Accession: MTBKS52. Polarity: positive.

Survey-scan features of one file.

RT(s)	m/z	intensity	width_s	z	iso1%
910	544.490	3.0e1	7	-	-
910	457.341	1.7e1	5	-	-
910	639.665	1.3e1	6	-	-
911	532.479	5.6e1	10	1	48
911	554.563	5.3e1	13	1	44
911	525.522	3.6e1	9	-	-
911	284.910	3.1e1	9	-	-
911	117.959	2.7e1	16	-	-
911	509.482	2.7e1	4	-	-
911	659.626	2.2e1	3	-	-
911	612.533	1.8e1	4	-	-
911	136.025	1.3e1	3	-	-
911	568.571	5.8e1	5	-	-
911	582.595	5.0e1	5	-	-
911	553.544	3.6e1	8	-	-
911	311.253	2.7e1	4	-	-
911	589.543	2.6e1	4	-	-
911	678.678	2.5e1	10	-	-
911	156.991	2.3e1	14	-	-
911	587.526	2.2e1	3	-	-
911	464.413	1.4e1	8	-	-
912	110.019	5.0e1	34	-	-
912	101.508	4.9e1	36	-	-
912	558.496	3.0e1	6	1	53
912	508.263	2.3e1	8	-	-
912	702.679	2.0e1	3	-	-
912	629.582	1.9e1	10	-	-
912	654.667	1.7e1	4	-	-
912	675.640	1.4e1	5	-	-
912	540.538	6.0e1	8	-	-
912	680.735	1.7e1	4	-	-
913	145.956	6.8e1	17	-	-
913	610.610	4.8e1	4	-	-
913	138.974	4.1e1	14	-	-
913	591.557	3.5e1	7	-	-
913	656.603	2.6e1	8	-	-
913	507.470	2.3e1	8	-	-
913	452.409	1.9e1	3	-	-
913	241.883	1.9e1	4	-	-
913	519.470	1.8e1	5	-	-
913	243.886	7.0e1	9	-	-
913	526.525	6.9e1	2	-	-
913	144.984	6.7e1	14	-	-
913	138.979	4.4e1	6	-	-
913	466.273	2.7e1	4	-	-
913	584.500	2.3e1	2	-	-
913	270.097	2.1e1	7	-	-
913	456.448	1.9e1	3	-	-
913	698.664	1.6e1	6	-	-
913	687.657	1.6e1	9	-	-
913	600.166	1.5e1	8	-	-
913	486.500	1.5e1	4	-	-
914	630.591	4.1e1	6	-	-
914	492.457	3.3e1	8	-	-
914	597.613	2.7e1	4	-	-
914	514.537	2.3e1	3	-	-
914	440.420	1.5e1	9	-	-
914	100.012	6.6e1	45	-	-
914	532.491	4.5e1	7	-	-
914	572.517	4.4e1	12	-	-
914	468.446	4.2e1	9	-	-
914	101.009	4.2e1	25	-	-
914	644.603	3.8e1	9	-	-
914	311.258	3.1e1	3	-	-
914	555.578	3.0e1	5	-	-
914	523.504	2.8e1	7	-	-
914	483.478	2.3e1	6	-	-
914	704.691	2.3e1	8	-	-
914	707.725	1.4e1	6	-	-
915	610.602	4.8e1	4	-	-
915	541.194	3.5e1	4	-	-
915	521.491	3.5e1	7	-	-
915	670.633	3.2e1	5	-	-
915	495.471	2.3e1	5	-	-
915	188.976	1.4e1	5	-	-
915	370.303	1.2e1	5	-	-
915	512.514	5.9e1	12	-	-
915	546.498	5.7e1	4	-	-
915	471.325	4.1e1	10	-	-
915	313.269	3.8e1	9	-	-
915	660.629	3.3e1	5	-	-
915	113.966	2.7e1	8	-	-
915	530.484	2.5e1	5	-	-
915	700.674	2.3e1	8	-	-
915	617.568	2.1e1	5	-	-
915	102.507	1.5e1	11	-	-
916	568.576	5.7e1	3	-	-
916	676.664	3.7e1	5	-	-
916	595.605	3.4e1	12	-	-
916	497.483	3.2e1	4	-	-
916	313.903	2.6e1	10	-	-
916	500.521	1.9e1	3	-	-
916	422.351	1.8e1	4	-	-
916	665.669	1.4e1	6	-	-
916	302.897	1.3e1	4	-	-
916	554.563	6.8e1	5	1	55
916	624.639	4.5e1	7	-	-
916	245.880	3.8e1	5	-	-
916	146.979	3.0e1	4	-	-
916	573.508	2.5e1	6	-	-
916	311.263	2.4e1	5	-	-
917	588.540	5.9e1	6	-	-
917	427.298	4.8e1	4	-	-
917	684.635	2.7e1	5	-	-
917	178.989	1.4e1	6	-	-
917	638.648	4.5e1	7	-	-
917	614.566	3.7e1	13	-	-
917	593.573	3.5e1	11	-	-
917	670.622	3.0e1	3	-	-
917	674.642	3.0e1	2	-	-
917	605.578	2.8e1	13	-	-
917	111.279	1.4e1	5	-	-
918	561.513	3.6e1	16	-	-
918	558.503	3.5e1	3	-	-
918	690.678	3.6e1	9	-	-
918	672.644	3.0e1	11	-	-
918	542.569	2.7e1	7	-	-
918	284.909	2.6e1	8	-	-
919	594.601	7.0e1	4	-	-
919	186.980	6.5e1	7	-	-
919	596.596	6.2e1	6	-	-
919	527.238	5.5e1	20	-	-
919	563.532	5.1e1	16	-	-
919	541.543	3.1e1	4	-	-
919	575.540	3.1e1	9	-	-
919	661.636	2.4e1	5	-	-
919	645.616	2.3e1	5	-	-
919	448.254	2.0e1	3	-	-
919	487.356	1.8e1	5	-	-
919	712.670	1.5e1	11	-	-
919	560.522	6.0e1	5	-	-
919	633.613	3.9e1	11	-	-
919	504.450	3.3e1	3	-	-
919	103.960	2.4e1	6	-	-
919	100.956	2.2e1	9	-	-
919	486.505	1.7e1	4	-	-
919	673.639	1.7e1	3	-	-
920	568.566	6.8e1	6	-	-
920	646.621	5.2e1	12	-	-
920	630.590	4.5e1	5	-	-
920	480.446	4.2e1	8	-	-
920	575.531	3.8e1	4	-	-
920	540.203	1.3e1	7	-	-
920	137.962	2.2e1	5	-	-
920	443.324	1.6e1	6	-	-
920	124.960	1.2e1	5	-	-
921	506.479	4.8e1	5	1	53
921	142.990	4.7e1	16	-	-
921	484.489	4.4e1	13	-	-
921	664.656	3.6e1	4	-	-
921	583.606	2.6e1	4	-	-
921	613.553	2.2e1	8	-	-
921	183.962	2.1e1	8	-	-
921	140.958	2.1e1	5	-	-
921	406.336	1.3e1	6	-	-
921	167.990	1.2e1	3	-	-
921	632.609	5.5e1	9	-	-
921	427.304	5.5e1	7	-	-
921	621.614	3.3e1	3	-	-
921	541.195	2.9e1	6	-	-
921	103.958	2.5e1	42	-	-
921	667.687	1.5e1	5	-	-
922	512.520	5.8e1	3	-	-
922	525.525	4.8e1	3	-	-
922	482.475	4.7e1	5	-	-
922	527.535	3.1e1	10	-	-
922	649.640	3.0e1	3	-	-
922	665.683	2.4e1	7	-	-
922	244.892	2.2e1	5	-	-
922	399.308	1.6e1	3	-	-
922	568.575	7.0e1	3	1	45
922	506.470	5.5e1	25	-	-
922	662.660	4.5e1	8	-	-
922	617.579	3.5e1	4	-	-
922	619.600	3.3e1	7	-	-
922	665.669	2.4e1	4	-	-
922	274.901	1.8e1	4	-	-
923	447.251	6.2e1	7	-	-
923	145.958	6.0e1	12	-	-
923	650.659	5.7e1	7	-	-
923	532.481	4.8e1	5	-	-
923	563.539	4.8e1	8	-	-
923	110.017	3.8e1	12	-	-
923	521.490	2.8e1	8	-	-
923	448.249	1.9e1	3	-	-
923	413.255	1.7e1	3	-	-
923	465.257	6.4e1	4	-	-
923	582.587	5.9e1	6	-	-
923	482.467	5.5e1	37	-	-
923	498.497	5.4e1	22	-	-
923	551.527	4.6e1	4	-	-
923	535.504	3.8e1	13	-	-
923	666.668	3.7e1	6	-	-
923	511.499	3.7e1	7	-	-
923	635.629	3.5e1	6	-	-
923	504.454	2.7e1	4	-	-
923	453.794	2.6e1	4	-	-
923	587.540	2.4e1	14	-	-
923	627.153	1.5e1	4	-	-
923	657.629	1.4e1	4	-	-
923	742.724	1.1e1	6	-	-
924	579.569	5.6e1	13	-	-
924	624.634	4.9e1	5	-	-
924	658.631	3.9e1	6	-	-
924	690.692	3.1e1	10	-	-
924	542.555	3.0e1	4	-	-
924	137.966	1.8e1	16	-	-
924	496.480	5.9e1	9	-	-
924	546.504	5.9e1	7	1	51
924	553.559	4.4e1	4	-	-
924	521.481	3.8e1	9	-	-
924	628.586	3.5e1	14	-	-
924	103.958	2.5e1	42	-	-
924	149.937	1.1e1	4	-	-
925	518.470	4.5e1	6	-	-
925	662.647	4.5e1	4	-	-
925	492.452	3.7e1	9	-	-
925	642.588	3.4e1	9	-	-
925	676.672	3.3e1	4	-	-
925	570.597	3.2e1	6	-	-
925	647.621	3.1e1	6	-	-
925	117.962	2.4e1	9	-	-
925	464.421	1.7e1	6	-	-
925	136.020	1.5e1	11	-	-
925	422.357	1.4e1	4	-	-
925	546.494	6.0e1	7	1	50
925	591.567	5.7e1	12	-	-
925	586.539	5.4e1	4	-	-
925	527.236	5.0e1	6	-	-
925	614.554	4.3e1	7	-	-
925	638.661	3.9e1	4	-	-
925	600.556	3.7e1	7	-	-
925	544.487	3.4e1	4	-	-
925	670.621	2.5e1	7	-	-
925	325.270	2.5e1	6	-	-
925	643.598	2.4e1	12	-	-
925	500.512	2.4e1	7	-	-
925	557.468	1.6e1	3	-	-
925	493.463	1.6e1	6	-	-
925	430.432	1.2e1	7	-	-
926	508.491	7.0e1	6	-	-
926	636.637	6.4e1	15	-	-
926	634.617	6.3e1	4	-	-
926	650.651	5.7e1	4	1	46
926	563.532	5.0e1	12	-	-
926	607.597	4.8e1	9	-	-
926	454.440	2.0e1	9	-	-
926	486.495	1.9e1	9	-	-
926	149.937	1.1e1	4	-	-
926	618.586	6.6e1	7	-	-
926	243.881	5.2e1	7	-	-
926	383.276	4.9e1	8	-	-
926	601.545	2.9e1	4	-	-
926	629.569	1.9e1	7	-	-
926	448.257	1.6e1	4	-	-
926	188.971	1.5e1	3	-	-
927	186.979	6.6e1	11	-	-
927	494.473	5.6e1	8	-	-
927	453.784	2.6e1	4	-	-
927	677.671	2.4e1	9	-	-
927	102.088	1.7e1	3	-	-
927	616.577	7.0e1	14	-	-
927	512.520	6.4e1	4	-	-
927	591.558	5.1e1	4	-	-
927	612.632	3.3e1	3	-	-
927	224.995	1.5e1	4	-	-
928	596.612	6.7e1	9	-	-
928	514.521	3.0e1	3	-	-
928	530.468	2.9e1	19	-	-
928	507.263	6.9e1	4	-	-
928	589.540	4.1e1	6	-	-
928	138.975	3.1e1	5	-	-
928	533.485	2.7e1	5	-	-
928	466.442	2.6e1	7	-	-
928	481.460	2.2e1	5	-	-
928	226.950	2.1e1	12	-	-
928	487.370	1.9e1	6	-	-
929	614.569	5.3e1	3	-	-
929	600.544	5.1e1	12	-	-
929	586.526	4.8e1	4	-	-
929	523.500	4.4e1	6	-	-
929	619.597	4.3e1	6	-	-
929	633.613	3.3e1	5	-	-
929	101.966	1.7e1	4	-	-
929	464.429	1.6e1	5	-	-
929	693.706	1.6e1	7	-	-
929	613.555	1.5e1	3	-	-
929	627.157	1.2e1	3	-	-
929	579.561	5.4e1	9	-	-
929	495.466	2.4e1	6	-	-
929	114.013	1.8e1	11	-	-
929	731.688	1.5e1	4	-	-
929	178.992	1.2e1	8	-	-
930	628.577	4.5e1	5	-	-
930	575.538	3.3e1	6	-	-
930	478.439	3.1e1	15	-	-
930	516.445	1.9e1	3	-	-
930	719.702	1.8e1	5	-	-
930	442.449	1.4e1	6	-	-
930	652.659	4.9e1	18	-	-
930	542.562	3.2e1	3	-	-
930	665.677	3.0e1	4	-	-
930	456.453	2.2e1	9	-	-
930	685.643	1.7e1	5	-	-
931	674.656	4.8e1	7	-	-
931	587.537	2.8e1	7	-	-
931	499.506	2.7e1	5	-	-
931	687.667	1.9e1	3	-	-
931	284.909	1.9e1	4	-	-
932	145.955	5.6e1	24	-	-
932	549.523	4.8e1	16	-	-
932	572.522	4.7e1	15	-	-
932	142.994	4.1e1	11	-	-
932	511.507	3.7e1	4	-	-
932	631.600	3.4e1	16	-	-
932	457.329	2.7e1	7	-	-
932	505.453	2.1e1	5	-	-
932	710.660	1.6e1	4	-	-
932	646.634	5.9e1	6	-	-
932	649.649	3.7e1	6	-	-
932	527.229	3.7e1	12	-	-
932	454.432	2.4e1	5	-	-
932	427.298	2.4e1	3	-	-
932	100.956	2.1e1	9	-	-
932	183.970	2.0e1	3	-	-
932	399.306	1.4e1	5	-	-
932	595.207	1.2e1	4	-	-
933	546.502	6.5e1	13	-	-
933	496.489	6.4e1	10	1	36
933	597.613	4.2e1	4	-	-
933	583.606	3.3e1	4	-	-
933	675.665	2.8e1	3	-	-
933	700.671	2.8e1	4	-	-
933	666.647	4.3e1	4	-	-
933	647.626	3.6e1	7	-	-
933	530.460	3.0e1	4	-	-
933	643.587	2.0e1	7	-	-
933	156.989	1.7e1	8	-	-
933	357.270	1.3e1	4	-	-
934	494.463	5.7e1	6	-	-
934	243.885	4.4e1	10	-	-
934	509.481	3.3e1	4	-	-
934	639.638	3.1e1	8	-	-
934	492.462	3.1e1	8	-	-
934	486.503	1.9e1	7	-	-
934	421.336	1.3e1	4	-	-
935	506.475	4.8e1	4	-	-
935	663.669	4.0e1	6	-	-
935	500.511	3.0e1	8	-	-
935	447.250	2.9e1	3	-	-
935	691.689	2.4e1	5	-	-
935	519.471	2.3e1	5	-	-
935	630.602	5.5e1	16	-	-
935	600.552	4.8e1	8	-	-
935	690.670	4.8e1	4	-	-
935	558.507	4.0e1	3	-	-
935	617.596	3.5e1	5	-	-
935	684.639	3.3e1	8	-	-
935	598.517	3.3e1	5	-	-
935	504.456	2.7e1	5	-	-
935	265.957	1.3e1	4	-	-
936	532.487	5.9e1	14	-	-
936	577.551	5.8e1	13	-	-
936	511.498	3.2e1	3	-	-
936	714.681	2.7e1	4	-	-
936	706.715	2.7e1	8	-	-
936	629.574	2.4e1	3	-	-
936	730.708	2.1e1	3	-	-
936	140.997	7.0e1	6	-	-
936	614.557	6.1e1	8	-	-
936	535.496	4.0e1	10	-	-
936	544.488	3.9e1	6	-	-
936	692.698	3.5e1	4	-	-
936	626.652	3.2e1	4	-	-
936	573.517	2.8e1	7	-	-
936	170.100	1.4e1	4	-	-
936	715.667	1.1e1	4	-	-
937	339.342	7.0e1	6	-	-
937	624.639	6.5e1	7	-	-
937	570.584	3.2e1	4	-	-
937	718.710	3.0e1	10	-	-
937	514.523	2.9e1	6	-	-
937	470.467	2.7e1	8	-	-
937	537.519	5.3e1	8	-	-
937	690.694	5.1e1	4	-	-
937	595.596	5.0e1	18	-	-
937	549.514	4.4e1	5	-	-
937	518.471	4.3e1	13	-	-
937	716.703	3.2e1	9	-	-
938	141.986	5.6e1	5	-	-
938	621.614	4.9e1	6	-	-
938	666.681	4.4e1	4	-	-
938	678.689	4.0e1	9	-	-
938	480.449	3.3e1	4	-	-
938	547.513	3.2e1	5	-	-
938	639.659	3.0e1	10	-	-
938	117.961	1.5e1	3	-	-
938	623.616	4.7e1	6	-	-
938	427.293	2.6e1	4	-	-
938	101.007	2.3e1	4	-	-
